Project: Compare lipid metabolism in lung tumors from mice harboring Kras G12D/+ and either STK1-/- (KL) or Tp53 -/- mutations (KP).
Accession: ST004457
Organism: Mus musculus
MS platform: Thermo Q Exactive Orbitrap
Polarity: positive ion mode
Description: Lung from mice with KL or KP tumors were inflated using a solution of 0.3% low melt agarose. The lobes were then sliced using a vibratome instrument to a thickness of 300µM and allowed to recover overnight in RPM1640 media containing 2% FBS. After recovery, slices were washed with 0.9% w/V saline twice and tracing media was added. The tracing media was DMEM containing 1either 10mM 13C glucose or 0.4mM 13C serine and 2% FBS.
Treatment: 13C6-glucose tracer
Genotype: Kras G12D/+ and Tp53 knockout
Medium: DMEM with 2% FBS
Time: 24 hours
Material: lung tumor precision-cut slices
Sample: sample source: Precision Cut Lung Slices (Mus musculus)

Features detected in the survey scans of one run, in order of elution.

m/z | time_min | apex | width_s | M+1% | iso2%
626.571 | 13.73 | 1.1e6 | 9 | - | -
689.581 | 13.74 | 5.7e6 | 6 | 44 | 15
916.678 | 13.74 | 2.7e6 | 9 | 62 | -
933.809 | 13.75 | 3.5e6 | 24 | - | -
623.502 | 13.75 | 3.4e6 | 10 | - | -
821.720 | 13.75 | 2.4e6 | 6 | - | -
823.726 | 13.75 | 1.3e6 | 5 | - | -
827.740 | 13.75 | 1.1e6 | 8 | 83 | -
691.527 | 13.75 | 8.1e5 | 5 | - | -
565.519 | 13.75 | 7.4e5 | 6 | - | -
962.911 | 13.75 | 6.7e5 | 14 | - | -
804.697 | 13.75 | 3.6e6 | 13 | - | -
997.804 | 13.75 | 3.5e6 | 33 | - | -
825.734 | 13.75 | 1.4e6 | 6 | - | -
669.545 | 13.75 | 1.4e6 | 5 | 43 | -
1684.541 | 13.76 | 3.9e6 | 15 | 58 | -
871.714 | 13.76 | 2.7e6 | 23 | - | -
630.544 | 13.76 | 1.9e6 | 12 | 39 | -
919.687 | 13.76 | 9.7e5 | 9 | 77 | -
811.686 | 13.76 | 7.1e5 | 4 | - | -
649.516 | 13.77 | 6.5e6 | 5 | 43 | 9
874.653 | 13.77 | 5.2e6 | 58 | - | -
866.663 | 13.77 | 4.8e6 | 7 | 59 | 26
622.613 | 13.77 | 4.8e6 | 7 | 52 | 17
999.811 | 13.77 | 3.5e6 | 29 | 58 | -
590.587 | 13.77 | 2.9e6 | 5 | 39 | -
878.758 | 13.77 | 2.6e6 | 14 | 68 | -
624.505 | 13.77 | 1.7e6 | 7 | - | -
1052.788 | 13.77 | 8.1e5 | 5 | - | -
660.558 | 13.77 | 7.8e5 | 6 | - | -
831.695 | 13.77 | 7.8e5 | 14 | 67 | -
665.490 | 13.77 | 7.7e5 | 6 | - | -
903.811 | 13.78 | 3.5e6 | 20 | 28 | -
609.524 | 13.78 | 2.6e6 | 7 | 46 | -
608.597 | 13.78 | 2.6e6 | 6 | 54 | -
905.757 | 13.78 | 2.5e6 | 13 | 74 | -
668.561 | 13.78 | 1.9e6 | 6 | 54 | -
934.812 | 13.78 | 1.3e6 | 21 | - | -
862.785 | 13.78 | 7.8e5 | 15 | - | -
962.817 | 13.78 | 7.8e5 | 19 | - | -
876.684 | 13.79 | 1.2e6 | 4 | - | -
761.577 | 13.79 | 9.5e5 | 24 | - | -
688.621 | 13.79 | 9.1e5 | 4 | - | -
849.683 | 13.79 | 8.4e5 | 14 | - | -
912.803 | 13.79 | 6.8e5 | 5 | - | -
996.800 | 13.80 | 5.0e6 | 47 | - | -
854.798 | 13.80 | 4.5e6 | 21 | - | -
952.802 | 13.80 | 2.8e6 | 23 | 31 | -
772.666 | 13.80 | 2.3e6 | 9 | 44 | -
740.523 | 13.80 | 1.2e6 | 6 | 49 | -
828.638 | 13.80 | 8.6e5 | 7 | - | -
962.757 | 13.80 | 8.6e5 | 7 | - | -
970.725 | 13.80 | 7.5e5 | 20 | - | -
866.716 | 13.80 | 6.6e5 | 4 | - | -
844.734 | 13.81 | 1.8e6 | 5 | 63 | -
810.681 | 13.81 | 1.4e6 | 6 | - | -
1686.548 | 13.81 | 1.3e6 | 12 | - | -
885.729 | 13.81 | 1.2e6 | 15 | - | -
953.746 | 13.81 | 1.0e6 | 5 | - | -
1688.494 | 13.81 | 9.2e5 | 19 | 133 | -
1683.537 | 13.81 | 3.5e6 | 15 | - | -
732.590 | 13.81 | 1.8e6 | 6 | 48 | -
1706.526 | 13.81 | 1.8e6 | 12 | - | -
1029.793 | 13.81 | 7.1e5 | 5 | - | -
826.632 | 13.82 | 3.9e6 | 7 | 60 | -
875.656 | 13.82 | 2.8e6 | 53 | 44 | 26
599.503 | 13.82 | 1.7e6 | 17 | - | -
892.807 | 13.82 | 1.3e6 | 12 | 80 | 61
1710.539 | 13.82 | 8.8e5 | 7 | - | -
1001.815 | 13.82 | 8.3e5 | 7 | - | -
789.614 | 13.82 | 7.2e5 | 6 | - | -
594.545 | 13.83 | 6.0e6 | 6 | 48 | -
808.621 | 13.83 | 3.0e6 | 7 | 50 | -
896.711 | 13.83 | 2.0e6 | 19 | - | -
804.647 | 13.83 | 8.1e5 | 8 | - | -
887.819 | 13.84 | 3.9e6 | 17 | - | -
895.687 | 13.84 | 3.9e6 | 7 | - | -
954.750 | 13.84 | 3.2e6 | 13 | 58 | 18
951.740 | 13.84 | 2.9e6 | 14 | 66 | -
1028.789 | 13.84 | 1.3e6 | 7 | - | -
1707.529 | 13.84 | 1.3e6 | 16 | - | -
648.555 | 13.84 | 1.2e6 | 7 | - | -
897.694 | 13.84 | 1.0e6 | 7 | - | -
775.640 | 13.84 | 9.7e5 | 8 | - | -
692.600 | 13.84 | 8.7e5 | 5 | - | -
787.605 | 13.84 | 7.5e5 | 14 | - | -
955.852 | 13.84 | 7.5e5 | 11 | - | -
976.765 | 13.84 | 7.4e5 | 5 | - | -
794.605 | 13.84 | 6.7e5 | 4 | - | -
886.732 | 13.84 | 6.6e5 | 13 | - | -
665.581 | 13.86 | 7.5e6 | 6 | 43 | 14
645.545 | 13.86 | 5.4e6 | 6 | 51 | 12
772.273 | 13.86 | 2.5e6 | 6 | 68 | 51
882.741 | 13.86 | 2.0e6 | 13 | - | -
894.682 | 13.86 | 1.8e6 | 6 | - | -
740.640 | 13.86 | 1.4e6 | 10 | - | -
763.593 | 13.86 | 9.4e5 | 12 | - | -
1712.484 | 13.86 | 7.6e5 | 14 | 103 | -
921.731 | 13.86 | 7.3e5 | 15 | - | -
900.648 | 13.86 | 6.7e5 | 5 | - | -
672.628 | 13.87 | 5.3e6 | 8 | 51 | 15
654.618 | 13.87 | 3.7e6 | 8 | 52 | -
896.689 | 13.87 | 2.3e6 | 7 | - | -
667.527 | 13.87 | 1.9e6 | 7 | 50 | -
890.830 | 13.87 | 1.2e6 | 10 | - | -
886.782 | 13.87 | 6.9e5 | 8 | - | -
712.587 | 13.88 | 1.1e6 | 5 | - | -
649.558 | 13.88 | 6.8e5 | 6 | - | -
933.866 | 13.88 | 3.1e6 | 25 | 43 | -
812.672 | 13.88 | 2.7e6 | 3 | - | -
870.686 | 13.88 | 2.7e6 | 9 | - | -
706.538 | 13.88 | 2.0e6 | 25 | 28 | -
774.637 | 13.88 | 1.9e6 | 9 | - | -
576.506 | 13.88 | 1.2e6 | 20 | - | -
761.587 | 13.88 | 1.2e6 | 3 | - | -
611.540 | 13.88 | 1.1e6 | 5 | - | -
600.556 | 13.88 | 7.4e5 | 5 | - | -
928.774 | 13.88 | 7.3e5 | 18 | - | -
753.562 | 13.88 | 6.7e5 | 5 | - | -
881.799 | 13.89 | 4.2e6 | 18 | - | -
585.524 | 13.89 | 3.0e6 | 6 | - | -
1705.522 | 13.89 | 1.5e6 | 11 | - | -
896.636 | 13.89 | 9.7e5 | 7 | - | -
600.506 | 13.89 | 8.9e5 | 12 | - | -
1714.491 | 13.89 | 8.7e5 | 10 | - | -
1710.478 | 13.89 | 8.4e5 | 11 | 136 | -
656.625 | 13.89 | 6.8e5 | 8 | - | -
625.517 | 13.90 | 3.0e6 | 6 | 51 | -
1708.532 | 13.90 | 1.7e6 | 11 | 71 | -
646.537 | 13.90 | 1.1e6 | 5 | - | -
1730.518 | 13.90 | 8.6e5 | 13 | 103 | -
974.818 | 13.90 | 8.5e5 | 18 | - | -
624.555 | 13.90 | 8.2e5 | 8 | - | -
871.689 | 13.91 | 5.4e6 | 9 | - | -
858.790 | 13.91 | 5.0e6 | 19 | - | -
885.813 | 13.91 | 4.7e6 | 15 | - | -
883.807 | 13.91 | 4.1e6 | 15 | - | -
884.810 | 13.91 | 3.7e6 | 10 | - | -
670.576 | 13.91 | 3.7e6 | 6 | 40 | -
758.605 | 13.91 | 3.6e6 | 8 | 41 | -
889.827 | 13.91 | 2.2e6 | 16 | - | -
945.704 | 13.91 | 1.2e6 | 8 | - | -
565.519 | 13.91 | 1.1e6 | 7 | 46 | -
953.827 | 13.91 | 1.1e6 | 19 | - | -
762.527 | 13.91 | 7.2e5 | 20 | - | -
631.557 | 13.91 | 6.8e5 | 5 | - | -
783.573 | 13.91 | 6.8e5 | 7 | - | -
606.544 | 13.92 | 7.1e6 | 10 | 42 | 10
930.759 | 13.92 | 4.2e6 | 17 | - | -
888.823 | 13.92 | 1.9e6 | 15 | - | -
578.512 | 13.92 | 1.8e6 | 13 | - | -
914.792 | 13.92 | 1.5e6 | 16 | 74 | 54
586.527 | 13.92 | 1.3e6 | 6 | - | -
917.801 | 13.92 | 1.1e6 | 15 | 67 | -
568.529 | 13.92 | 1.1e6 | 4 | - | -
621.545 | 13.92 | 1.1e6 | 9 | - | -
602.512 | 13.92 | 1.0e6 | 6 | - | -
653.550 | 13.92 | 9.9e5 | 9 | - | -
789.547 | 13.92 | 8.2e5 | 14 | - | -
741.643 | 13.92 | 7.8e5 | 18 | - | -
643.527 | 13.93 | 1.8e6 | 6 | 52 | -
891.833 | 13.93 | 1.0e6 | 6 | - | -
810.637 | 13.93 | 7.5e5 | 7 | 57 | -
840.775 | 13.93 | 7.4e5 | 16 | - | -
836.760 | 13.94 | 2.7e6 | 15 | - | -
942.694 | 13.94 | 1.9e6 | 7 | - | -
618.609 | 13.94 | 8.2e5 | 13 | - | -
830.663 | 13.95 | 9.4e5 | 10 | - | -
955.814 | 13.95 | 7.7e5 | 24 | - | -
579.534 | 13.96 | 6.7e6 | 8 | 42 | -
561.524 | 13.96 | 5.2e6 | 6 | 44 | -
882.804 | 13.96 | 2.5e6 | 14 | - | -
800.653 | 13.96 | 1.7e6 | 8 | 59 | -
905.788 | 13.96 | 1.5e6 | 13 | - | -
943.697 | 13.96 | 1.2e6 | 7 | 51 | -
616.602 | 13.97 | 7.8e6 | 13 | 49 | -
929.756 | 13.97 | 5.8e6 | 16 | - | -
932.863 | 13.97 | 4.3e6 | 30 | - | -
776.652 | 13.97 | 3.8e6 | 8 | 62 | 17
886.816 | 13.97 | 3.6e6 | 17 | - | -
859.794 | 13.97 | 3.3e6 | 21 | - | -
893.700 | 13.97 | 2.9e6 | 17 | - | -
945.731 | 13.97 | 1.5e6 | 24 | - | -
825.836 | 13.97 | 1.3e6 | 13 | - | -
798.682 | 13.97 | 8.3e5 | 3 | - | -
692.601 | 13.97 | 7.4e5 | 7 | - | -
895.707 | 13.97 | 7.3e5 | 5 | - | -
1503.364 | 13.97 | 6.7e5 | 4 | - | -
970.785 | 13.98 | 4.1e6 | 14 | - | -
670.610 | 13.98 | 1.8e6 | 6 | 59 | -
876.645 | 13.98 | 1.1e6 | 7 | - | -
847.797 | 13.98 | 7.6e5 | 9 | - | -
761.625 | 13.98 | 7.2e5 | 8 | - | -
827.842 | 13.99 | 9.9e5 | 10 | 65 | 102
692.655 | 14.00 | 2.2e6 | 6 | 61 | -
671.560 | 14.00 | 6.5e5 | 8 | - | -
691.597 | 14.01 | 1.6e6 | 8 | - | -
684.649 | 14.01 | 1.3e6 | 6 | 56 | -
860.770 | 14.01 | 9.0e5 | 12 | - | -
877.650 | 14.01 | 7.3e5 | 8 | - | -
